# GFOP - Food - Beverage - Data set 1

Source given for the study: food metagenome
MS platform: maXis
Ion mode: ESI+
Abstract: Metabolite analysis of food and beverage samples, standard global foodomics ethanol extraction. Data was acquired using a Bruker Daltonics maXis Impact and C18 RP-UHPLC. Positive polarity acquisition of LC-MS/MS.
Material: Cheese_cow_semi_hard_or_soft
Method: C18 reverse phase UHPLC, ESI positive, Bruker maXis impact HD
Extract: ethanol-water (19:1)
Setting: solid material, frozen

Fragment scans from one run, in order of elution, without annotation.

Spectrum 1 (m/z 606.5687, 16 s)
[
(80.9487 13)
(135.0033 100)
(138.9072 16)
(196.8660 33)
(198.8629 29)
(250.9211 14)
(254.8237 37)
(256.8223 45)
(258.8179 21)
(365.1069 27)
]

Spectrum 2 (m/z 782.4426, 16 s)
[
(135.0035 84)
(254.8243 57)
(256.8217 100)
(258.8180 35)
(308.8791 38)
(365.1060 70)
(372.7385 44)
(374.7348 38)
(430.6982 51)
(432.6940 42)
]

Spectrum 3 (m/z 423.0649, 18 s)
[
(135.0034 60)
(365.1059 100)
(366.1105 14)
]

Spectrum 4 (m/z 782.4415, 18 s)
[
(254.8237 91)
(256.8217 100)
(258.8194 56)
(314.7794 40)
(365.1053 90)
(372.7368 61)
(374.7364 38)
(430.6962 56)
(432.6948 55)
(490.6508 33)
]

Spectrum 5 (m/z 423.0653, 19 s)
[
(135.0035 30)
(365.1060 100)
(366.1096 14)
]

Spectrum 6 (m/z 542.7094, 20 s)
[
(135.0040 20)
(365.1062 100)
(366.1101 19)
(367.1096 3)
]

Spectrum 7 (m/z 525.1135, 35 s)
[
(173.0115 9)
(191.0231 16)
(209.0328 23)
(219.0174 31)
(237.0289 100)
(255.0392 56)
(263.0427 13)
(291.0395 24)
(309.0493 75)
(363.0587 14)
]

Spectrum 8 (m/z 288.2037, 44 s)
[
(84.0819 20)
(110.0725 100)
(116.0717 12)
(129.1019 20)
(175.1204 20)
(176.1181 23)
(183.1510 15)
(195.1120 11)
(231.1237 43)
(237.1331 14)
]

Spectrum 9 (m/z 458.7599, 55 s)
[
(120.0817 12)
(129.1015 100)
(130.1075 12)
(132.1040 9)
(133.0614 9)
(186.1251 15)
(240.1348 27)
(244.0937 15)
(315.1673 11)
(443.2567 8)
]

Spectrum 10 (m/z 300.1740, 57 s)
[
(84.0820 13)
(129.1015 15)
(136.0615 100)
(137.0637 10)
(240.1658 4)
(261.1560 5)
]

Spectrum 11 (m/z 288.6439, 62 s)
[
(72.0832 8)
(84.0822 30)
(110.0719 25)
(120.0818 59)
(129.1027 100)
(130.1059 5)
(176.1167 5)
(186.1247 20)
(231.1242 11)
(276.1572 8)
]

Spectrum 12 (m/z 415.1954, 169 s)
[
(91.0564 6)
(119.0505 8)
(136.0770 100)
(137.0819 9)
(157.0993 6)
(185.0934 9)
(227.1152 38)
(244.1407 26)
(379.2094 6)
(407.2020 14)
]

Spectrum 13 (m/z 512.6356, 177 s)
[
(110.0719 40)
(112.0870 12)
(130.0515 14)
(147.0778 63)
(227.1045 16)
(231.1242 56)
(244.1285 100)
(246.1625 14)
(251.1581 18)
(271.1864 12)
]

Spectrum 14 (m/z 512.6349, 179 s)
[
(110.0721 29)
(130.0496 20)
(147.0773 35)
(227.1033 18)
(231.1232 47)
(244.1287 100)
(351.2284 14)
(382.2540 17)
(488.8032 14)
(491.3199 23)
]

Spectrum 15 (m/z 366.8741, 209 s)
[
(84.0822 31)
(125.0702 21)
(129.1019 100)
(159.0898 29)
(244.1648 25)
(256.1430 30)
(272.1739 14)
(284.1372 43)
(354.2086 14)
(355.1953 23)
]

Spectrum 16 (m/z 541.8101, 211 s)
[
(129.1022 13)
(130.0486 9)
(147.0769 48)
(216.0967 16)
(216.1313 16)
(227.1014 11)
(244.1283 100)
(245.1294 16)
(431.2219 8)
(530.2919 19)
]

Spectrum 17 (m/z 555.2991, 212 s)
[
(129.1016 15)
(132.1014 7)
(136.0754 100)
(137.0784 9)
(169.1335 11)
(197.1281 8)
(239.1488 8)
(240.1337 9)
(299.1376 23)
(399.2575 9)
]

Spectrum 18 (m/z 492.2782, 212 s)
[
(70.0662 17)
(86.0964 14)
(105.0666 9)
(129.1020 9)
(185.1640 13)
(216.0977 15)
(226.1544 15)
(263.1386 12)
(279.1321 100)
(280.1365 18)
]

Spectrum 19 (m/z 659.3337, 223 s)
[
(70.0659 4)
(171.1119 4)
(217.1322 24)
(245.1119 100)
(246.1156 13)
(268.1638 10)
(387.2362 4)
(392.1784 7)
(489.2298 17)
(490.2336 5)
]

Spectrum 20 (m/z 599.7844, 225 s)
[
(136.0745 14)
(142.0852 12)
(182.0797 18)
(187.1065 100)
(188.1098 10)
(239.1014 13)
(359.6951 14)
(470.2331 10)
(492.7381 70)
(493.2400 41)
]

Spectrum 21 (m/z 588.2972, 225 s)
[
(166.0854 29)
(169.1324 78)
(181.0961 15)
(197.1272 66)
(209.0908 22)
(263.1367 100)
(264.1402 17)
(326.1685 64)
(392.1788 12)
(588.2964 28)
]

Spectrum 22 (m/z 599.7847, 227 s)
[
(136.0744 12)
(142.0853 14)
(182.0802 17)
(187.1066 100)
(239.1016 14)
(359.6935 13)
(453.2052 10)
(470.2332 10)
(492.7378 53)
(493.2378 40)
]

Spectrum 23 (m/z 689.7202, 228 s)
[
(129.1017 10)
(147.0755 22)
(173.1269 22)
(201.1203 12)
(226.1171 13)
(244.1273 100)
(245.1305 13)
(354.2108 11)
(425.2467 11)
(524.3146 10)
]

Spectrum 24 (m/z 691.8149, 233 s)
[
(136.0748 100)
(137.0784 8)
(165.0571 11)
(182.0790 16)
(227.1124 15)
(244.1387 11)
(250.1170 17)
(345.1402 17)
(407.1961 7)
(519.7503 7)
]

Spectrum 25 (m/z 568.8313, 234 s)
[
(70.0660 7)
(129.1018 9)
(198.1219 7)
(213.0854 16)
(226.1167 34)
(230.1116 100)
(231.1146 12)
(339.2003 21)
(468.2409 33)
(469.2443 9)
]

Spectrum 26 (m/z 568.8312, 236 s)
[
(70.0661 10)
(129.1015 12)
(136.0757 10)
(213.0850 16)
(217.1328 10)
(226.1165 39)
(230.1114 100)
(231.1145 10)
(339.2008 21)
(468.2410 34)
]

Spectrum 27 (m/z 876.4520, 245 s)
[
(183.1480 5)
(211.1422 10)
(386.2353 8)
(415.2299 24)
(416.2328 6)
(444.2224 5)
(462.2320 17)
(672.3671 7)
(873.9280 4)
(876.4527 100)
]

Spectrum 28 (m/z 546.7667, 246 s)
[
(84.0806 7)
(129.1016 22)
(146.0592 14)
(159.0907 16)
(183.1480 15)
(188.0690 100)
(189.0777 10)
(205.0957 29)
(318.1777 7)
(529.2548 11)
]

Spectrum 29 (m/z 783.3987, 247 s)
[
(136.0745 22)
(147.0753 14)
(217.1316 36)
(235.1415 28)
(244.1268 100)
(245.1271 32)
(263.1367 22)
(530.2772 11)
(652.3346 25)
(652.8355 21)
]

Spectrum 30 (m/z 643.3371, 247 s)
[
(136.0745 100)
(155.0801 29)
(181.0953 39)
(183.1470 16)
(211.1425 10)
(240.1685 11)
(268.1625 21)
(292.1265 21)
(351.1987 11)
(521.7675 16)
]

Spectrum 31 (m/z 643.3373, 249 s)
[
(127.0854 14)
(136.0743 100)
(155.0795 29)
(181.0958 42)
(183.1469 19)
(211.1419 14)
(268.1625 21)
(292.1261 23)
(351.1978 18)
(521.7675 14)
]

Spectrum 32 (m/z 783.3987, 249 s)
[
(133.0856 18)
(136.0747 24)
(177.1097 13)
(217.1318 37)
(235.1416 33)
(244.1268 100)
(245.1254 29)
(263.1368 20)
(652.3305 18)
(652.8380 14)
]

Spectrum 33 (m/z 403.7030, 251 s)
[
(70.0655 16)
(120.0798 100)
(121.0828 10)
(141.1011 17)
(169.0955 17)
(217.1312 32)
(219.1466 54)
(245.1112 50)
(247.1412 35)
(318.1768 11)
]

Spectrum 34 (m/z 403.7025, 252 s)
[
(70.0656 17)
(120.0796 100)
(121.0827 9)
(141.1006 13)
(169.0952 16)
(217.1307 25)
(219.1467 46)
(220.1500 8)
(245.1109 38)
(247.1409 28)
]

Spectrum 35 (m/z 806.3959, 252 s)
[
(217.1310 14)
(245.1106 100)
(246.1140 12)
(247.1405 11)
(392.1779 10)
(489.2272 44)
(490.2303 13)
(560.2632 16)
(562.2928 10)
(806.3956 18)
]

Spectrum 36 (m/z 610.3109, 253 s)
[
(129.1006 35)
(143.1163 29)
(186.1222 32)
(217.1305 100)
(227.0993 64)
(245.1248 42)
(326.1668 47)
(403.2015 24)
(480.2378 22)
(525.2617 32)
]

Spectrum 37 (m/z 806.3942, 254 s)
[
(217.1323 12)
(245.1102 100)
(246.1136 11)
(247.1403 14)
(316.1614 10)
(392.1785 10)
(489.2263 34)
(490.2317 10)
(560.2648 10)
(806.3918 15)
]

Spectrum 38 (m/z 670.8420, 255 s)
[
(136.0739 20)
(173.1261 56)
(201.1207 100)
(217.1307 18)
(270.1151 31)
(300.1868 55)
(337.2170 13)
(521.2531 15)
(634.3187 64)
(635.3221 25)
]

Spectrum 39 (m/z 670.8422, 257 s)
[
(136.0739 28)
(173.1258 59)
(201.1206 100)
(217.1304 20)
(270.1155 27)
(300.1875 48)
(502.2686 13)
(622.0168 16)
(634.3201 67)
(635.3226 29)
]

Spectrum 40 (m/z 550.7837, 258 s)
[
(136.0741 31)
(155.0796 25)
(183.1471 20)
(213.0842 17)
(217.1307 21)
(230.1105 100)
(235.1413 22)
(245.1253 16)
(337.2190 43)
(365.2130 25)
]

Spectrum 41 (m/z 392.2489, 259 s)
[
(86.0961 26)
(120.0795 100)
(121.0815 10)
(132.1007 4)
(136.0738 41)
(137.0780 5)
(233.1631 23)
(245.1846 7)
(249.1556 21)
(277.1488 8)
]

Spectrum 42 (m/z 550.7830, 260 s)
[
(136.0739 33)
(155.0796 30)
(183.1470 20)
(213.0843 17)
(217.1308 20)
(230.1104 100)
(235.1412 21)
(245.1250 16)
(337.2185 43)
(365.2132 25)
]

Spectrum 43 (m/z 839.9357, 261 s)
[
(136.0736 28)
(147.0740 13)
(185.1624 21)
(213.1559 33)
(217.1310 14)
(244.1254 100)
(245.1264 23)
(652.3318 15)
(816.4182 12)
(839.9314 12)
]

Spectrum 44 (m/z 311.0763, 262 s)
[
(92.0490 17)
(108.0434 34)
(154.0593 12)
(155.0667 9)
(156.0095 40)
(156.0749 100)
(173.0561 7)
(218.0204 9)
(245.0992 12)
(311.0760 20)
]

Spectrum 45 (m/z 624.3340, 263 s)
[
(86.0960 5)
(183.1109 10)
(201.1206 31)
(228.1312 5)
(229.1157 10)
(244.0895 5)
(322.1827 5)
(477.9816 4)
(539.9966 11)
(622.0179 100)
]

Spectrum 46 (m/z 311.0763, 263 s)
[
(92.0490 14)
(108.0432 36)
(154.0590 9)
(155.0664 9)
(156.0095 41)
(156.0749 100)
(173.0565 7)
(218.0191 8)
(245.0990 11)
(311.0761 19)
]

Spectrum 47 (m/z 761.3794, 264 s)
[
(269.1031 41)
(295.1347 45)
(323.1652 46)
(380.1651 37)
(392.1871 100)
(397.1579 45)
(410.1980 45)
(485.2348 41)
(640.3514 44)
(673.3299 40)
]

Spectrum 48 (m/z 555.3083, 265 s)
[
(86.0959 32)
(120.0793 77)
(136.0745 10)
(182.0791 15)
(199.1778 13)
(233.1613 100)
(234.1645 15)
(261.1560 63)
(262.1589 9)
(295.1604 34)
]

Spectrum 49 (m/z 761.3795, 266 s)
[
(120.0788 46)
(159.1112 46)
(295.1387 44)
(323.1663 64)
(380.1641 57)
(392.1862 100)
(485.2300 46)
(640.3534 65)
(673.3289 48)
(747.8580 48)
]

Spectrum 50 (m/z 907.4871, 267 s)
[
(136.0741 34)
(183.1467 14)
(217.1154 100)
(249.1559 56)
(277.1509 26)
(312.1874 15)
(318.1617 30)
(405.2060 28)
(528.2950 33)
(907.4852 33)
]

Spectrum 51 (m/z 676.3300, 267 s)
[
(104.0529 14)
(120.0786 11)
(166.0850 10)
(209.0910 12)
(217.1259 16)
(226.1520 24)
(263.1348 100)
(264.1388 18)
(376.1646 19)
(389.2139 9)
]

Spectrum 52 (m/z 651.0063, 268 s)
[
(120.0790 100)
(141.0998 14)
(169.0948 20)
(199.1051 15)
(217.1301 31)
(219.1454 85)
(227.0991 36)
(245.1245 16)
(247.1401 47)
(326.1657 20)
]

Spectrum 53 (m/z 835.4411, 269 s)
[
(221.0885 68)
(243.1314 54)
(258.1056 50)
(334.1718 94)
(371.1869 71)
(463.2127 58)
(591.2665 67)
(704.3489 100)
(705.3511 44)
(835.4370 55)
]

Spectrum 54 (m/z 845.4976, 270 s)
[
(183.1466 11)
(211.1408 19)
(339.1970 31)
(452.2790 29)
(502.2571 16)
(601.3230 12)
(615.3383 24)
(714.4042 21)
(715.4070 10)
(845.4962 100)
]

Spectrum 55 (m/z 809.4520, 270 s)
[
(169.0952 4)
(200.1360 4)
(227.0988 10)
(228.1307 6)
(326.1655 7)
(491.2411 14)
(492.2453 4)
(806.3929 14)
(807.3954 8)
(809.4512 100)
]

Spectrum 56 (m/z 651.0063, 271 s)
[
(120.0787 100)
(129.0998 17)
(141.0989 17)
(169.0936 26)
(217.1314 25)
(219.1449 72)
(227.0995 39)
(245.1215 17)
(247.1407 39)
(326.1653 18)
]

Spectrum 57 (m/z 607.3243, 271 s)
[
(136.0743 16)
(155.0800 14)
(183.1469 12)
(185.1626 16)
(213.0844 15)
(213.1572 15)
(230.1102 100)
(231.1134 11)
(337.2184 30)
(365.2133 21)
]

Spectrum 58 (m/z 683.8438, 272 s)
[
(120.0797 73)
(129.1002 20)
(169.0950 22)
(217.1307 38)
(219.1465 100)
(227.0993 36)
(245.1250 24)
(247.1404 74)
(326.1663 34)
(480.2358 18)
]

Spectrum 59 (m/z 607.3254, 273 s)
[
(136.0746 25)
(183.1479 15)
(185.1631 16)
(213.0860 19)
(213.1564 15)
(217.1305 16)
(230.1112 100)
(245.1237 14)
(337.2198 33)
(365.2137 21)
]

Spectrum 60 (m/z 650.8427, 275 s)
[
(155.0809 12)
(173.1275 21)
(201.1217 41)
(213.0854 12)
(230.1115 100)
(231.1142 11)
(300.1888 26)
(337.2202 31)
(365.2148 23)
(594.3167 14)
]
